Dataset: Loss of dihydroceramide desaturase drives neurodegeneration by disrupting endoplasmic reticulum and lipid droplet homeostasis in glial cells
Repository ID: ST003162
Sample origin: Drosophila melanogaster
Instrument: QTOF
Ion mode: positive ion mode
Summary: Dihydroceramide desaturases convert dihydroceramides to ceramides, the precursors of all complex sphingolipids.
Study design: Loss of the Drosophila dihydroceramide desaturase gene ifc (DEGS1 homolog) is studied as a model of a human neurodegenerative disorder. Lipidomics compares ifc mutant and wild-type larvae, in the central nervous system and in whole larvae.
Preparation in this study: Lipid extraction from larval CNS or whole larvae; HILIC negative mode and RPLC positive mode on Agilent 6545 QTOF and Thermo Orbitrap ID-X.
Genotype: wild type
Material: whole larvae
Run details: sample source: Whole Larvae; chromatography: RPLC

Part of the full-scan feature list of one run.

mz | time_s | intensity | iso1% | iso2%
125.107 | 116 | 2.2e3 | - | -
236.909 | 116 | 1.9e3 | - | -
271.151 | 116 | 1.3e3 | - | -
387.181 | 116 | 3.7e3 | - | -
488.300 | 116 | 2.1e3 | 40 | -
195.124 | 116 | 1.7e3 | - | -
399.175 | 117 | 1.4e3 | - | -
241.222 | 117 | 2.5e3 | - | -
113.081 | 117 | 1.7e3 | - | -
217.998 | 118 | 2.8e3 | - | -
440.322 | 118 | 2.6e3 | 41 | -
131.070 | 118 | 2.1e3 | - | -
122.055 | 118 | 1.7e3 | - | -
369.258 | 118 | 1.4e3 | - | -
240.229 | 119 | 1.5e3 | - | -
330.264 | 119 | 4.4e3 | 27 | -
368.264 | 119 | 2.3e3 | - | -
374.186 | 119 | 1.4e3 | - | -
442.337 | 120 | 7.1e3 | 30 | 19
261.110 | 120 | 3.5e3 | - | -
163.075 | 120 | 2.8e3 | - | -
194.190 | 120 | 1.6e3 | - | -
280.263 | 120 | 1.4e3 | - | -
456.331 | 121 | 3.6e3 | 27 | -
228.196 | 121 | 2.8e3 | 22 | -
340.269 | 121 | 2.5e3 | - | -
277.084 | 121 | 1.7e3 | - | -
425.309 | 121 | 1.4e3 | - | -
517.363 | 121 | 7.1e3 | 35 | -
1016.599 | 121 | 1.6e3 | - | -
206.190 | 121 | 1.3e3 | - | -
227.206 | 122 | 1.7e3 | - | -
301.197 | 122 | 3.5e3 | 17 | -
1016.691 | 122 | 1.7e3 | - | -
242.917 | 122 | 1.6e3 | - | -
103.955 | 123 | 7.1e3 | - | -
628.383 | 123 | 5.1e3 | 40 | -
279.216 | 123 | 2.9e3 | - | -
542.248 | 123 | 2.4e3 | - | -
527.284 | 123 | 2.2e3 | 47 | -
434.853 | 123 | 1.9e3 | - | -
309.165 | 123 | 1.8e3 | - | -
568.252 | 123 | 1.8e3 | - | -
106.072 | 123 | 1.6e3 | - | -
428.136 | 123 | 1.4e3 | - | -
1117.959 | 123 | 1.3e3 | - | -
93.067 | 124 | 3.9e3 | - | -
476.225 | 124 | 3.8e3 | 28 | -
281.098 | 124 | 3.0e3 | - | -
369.167 | 124 | 2.6e3 | - | -
129.052 | 124 | 1.7e3 | - | -
533.248 | 124 | 1.7e3 | 50 | -
103.050 | 124 | 1.6e3 | - | -
262.044 | 124 | 1.4e3 | - | -
409.160 | 124 | 9.6e3 | 27 | 5
448.232 | 124 | 2.1e3 | - | -
131.049 | 124 | 1.6e3 | - | -
204.123 | 125 | 7.1e3 | - | -
150.112 | 125 | 4.1e3 | - | -
79.052 | 125 | 1.6e3 | - | -
196.094 | 125 | 1.4e3 | - | -
144.978 | 125 | 1.4e3 | - | -
158.090 | 125 | 1.3e3 | - | -
298.187 | 125 | 4.5e3 | - | -
112.087 | 125 | 2.2e3 | - | -
170.091 | 125 | 1.9e3 | - | -
380.213 | 125 | 1.7e3 | - | -
1016.507 | 125 | 1.5e3 | - | -
279.091 | 126 | 4.0e3 | 23 | -
123.087 | 126 | 1.5e3 | - | -
630.399 | 126 | 4.9e3 | 41 | -
161.128 | 126 | 1.7e3 | - | -
163.116 | 126 | 1.6e3 | - | -
137.047 | 126 | 2.8e3 | - | -
117.073 | 126 | 2.2e3 | - | -
196.205 | 127 | 2.1e3 | - | -
188.176 | 127 | 1.9e3 | - | -
113.080 | 127 | 1.5e3 | - | -
498.363 | 127 | 2.6e3 | 27 | -
426.307 | 128 | 2.0e3 | - | -
136.075 | 128 | 4.1e3 | - | -
374.290 | 128 | 1.7e3 | 30 | -
500.379 | 129 | 5.0e3 | 33 | -
415.212 | 129 | 4.7e3 | 25 | -
123.052 | 129 | 2.5e3 | - | -
516.332 | 129 | 3.1e3 | 33 | -
453.168 | 129 | 2.3e3 | 28 | -
123.090 | 129 | 2.2e3 | - | -
502.317 | 129 | 1.9e3 | 45 | -
236.907 | 130 | 1.7e3 | - | -
380.255 | 130 | 2.3e3 | - | -
120.080 | 130 | 1.7e3 | - | -
101.071 | 130 | 1.7e3 | - | -
308.243 | 131 | 1.3e3 | - | -
291.217 | 131 | 2.2e3 | - | -
268.105 | 132 | 1.6e3 | - | -
1016.780 | 132 | 1.5e3 | - | -
127.073 | 133 | 3.5e3 | - | -
357.286 | 133 | 2.8e3 | 22 | -
227.207 | 133 | 1.4e3 | - | -
274.274 | 133 | 5.7e3 | 22 | -
275.186 | 134 | 2.1e3 | - | -
239.225 | 135 | 9.8e3 | - | -
458.348 | 135 | 2.4e3 | 47 | -
242.917 | 135 | 1.9e3 | - | -
256.227 | 135 | 3.8e3 | 18 | -
582.247 | 135 | 2.8e3 | - | -
1162.186 | 135 | 1.5e3 | - | -
228.232 | 136 | 3.3e3 | - | -
285.290 | 136 | 3.9e3 | - | -
114.091 | 136 | 2.0e3 | - | -
339.121 | 138 | 9.9e3 | 18 | 10
246.153 | 138 | 9.1e3 | 16 | -
271.274 | 138 | 1.5e3 | - | -
359.219 | 138 | 1.3e3 | - | -
165.054 | 138 | 3.2e3 | - | -
558.421 | 138 | 2.9e3 | 31 | -
356.280 | 138 | 2.7e3 | - | -
556.406 | 138 | 1.6e3 | 39 | -
171.103 | 138 | 1.6e3 | - | -
229.143 | 138 | 1.5e3 | - | -
147.076 | 139 | 8.8e3 | 14 | -
388.269 | 139 | 5.3e3 | 25 | -
402.285 | 139 | 4.4e3 | 23 | -
418.880 | 139 | 3.0e3 | - | -
55.018 | 139 | 2.3e3 | - | -
355.242 | 139 | 1.7e3 | - | -
182.081 | 139 | 5.3e3 | - | -
512.344 | 139 | 3.6e3 | 33 | -
345.203 | 139 | 3.4e3 | - | -
241.222 | 139 | 3.1e3 | - | -
369.259 | 139 | 2.5e3 | - | -
374.254 | 139 | 2.2e3 | 27 | -
637.275 | 139 | 1.4e3 | - | -
314.196 | 139 | 1.3e3 | - | -
1016.417 | 140 | 1.5e3 | - | -
366.169 | 140 | 2.9e3 | 31 | -
285.206 | 140 | 2.1e3 | - | -
1016.508 | 140 | 1.4e3 | - | -
350.195 | 141 | 3.0e3 | 21 | -
158.154 | 141 | 2.8e3 | - | -
293.232 | 141 | 1.8e3 | - | -
429.333 | 141 | 1.7e3 | 42 | -
148.060 | 141 | 1.3e3 | - | -
103.955 | 141 | 9.9e3 | - | -
328.212 | 141 | 9.8e3 | 22 | -
530.275 | 141 | 4.7e3 | 36 | 14
135.082 | 141 | 4.0e3 | - | -
544.312 | 141 | 1.7e3 | 47 | 32
473.265 | 142 | 9.4e3 | - | -
119.085 | 142 | 8.6e3 | - | -
474.280 | 142 | 5.0e3 | 34 | 15
437.194 | 142 | 4.9e3 | 20 | -
281.139 | 142 | 4.3e3 | - | -
91.054 | 142 | 2.8e3 | - | -
555.317 | 142 | 1.7e3 | 38 | -
255.157 | 142 | 1.6e3 | - | -
456.353 | 142 | 1.6e3 | - | -
1162.434 | 142 | 1.5e3 | - | -
632.797 | 142 | 1.4e3 | - | -
610.816 | 142 | 1.6e3 | - | -
107.085 | 142 | 1.5e3 | - | -
504.259 | 142 | 1.5e3 | - | -
123.050 | 143 | 2.0e3 | - | -
144.982 | 143 | 1.4e3 | - | -
270.315 | 143 | 1.6e3 | - | -
90.935 | 143 | 1.3e3 | - | -
258.243 | 144 | 3.4e3 | 19 | -
376.260 | 144 | 1.5e3 | 35 | -
240.232 | 144 | 9.5e3 | - | -
200.238 | 144 | 3.4e3 | 15 | -
241.227 | 144 | 2.8e3 | - | -
214.253 | 144 | 2.4e3 | - | -
383.302 | 145 | 6.6e3 | 31 | -
123.053 | 145 | 1.5e3 | - | -
290.269 | 146 | 3.0e3 | 24 | -
440.277 | 147 | 3.2e3 | 23 | -
778.463 | 147 | 1.7e3 | 52 | -
386.289 | 147 | 1.5e3 | 41 | -
727.511 | 148 | 2.0e3 | - | -
194.118 | 149 | 4.1e3 | - | -
113.081 | 149 | 1.5e3 | - | -
272.258 | 149 | 1.4e3 | - | -
244.264 | 149 | 1.6e3 | - | -
111.090 | 150 | 1.9e3 | - | -
249.206 | 150 | 1.8e3 | - | -
369.256 | 151 | 1.7e3 | - | -
376.260 | 152 | 7.4e3 | 25 | -
368.281 | 152 | 4.3e3 | - | -
616.463 | 152 | 1.9e3 | - | -
288.290 | 153 | 5.9e3 | 17 | -
426.182 | 153 | 4.9e3 | - | -
81.045 | 153 | 3.2e3 | - | -
83.060 | 154 | 9.8e3 | - | -
422.313 | 154 | 8.7e3 | 26 | 9
318.254 | 154 | 9.1e3 | 25 | -
346.249 | 154 | 8.1e3 | 31 | -
82.053 | 154 | 6.2e3 | - | -
111.075 | 154 | 5.3e3 | - | -
562.205 | 154 | 4.1e3 | 32 | -
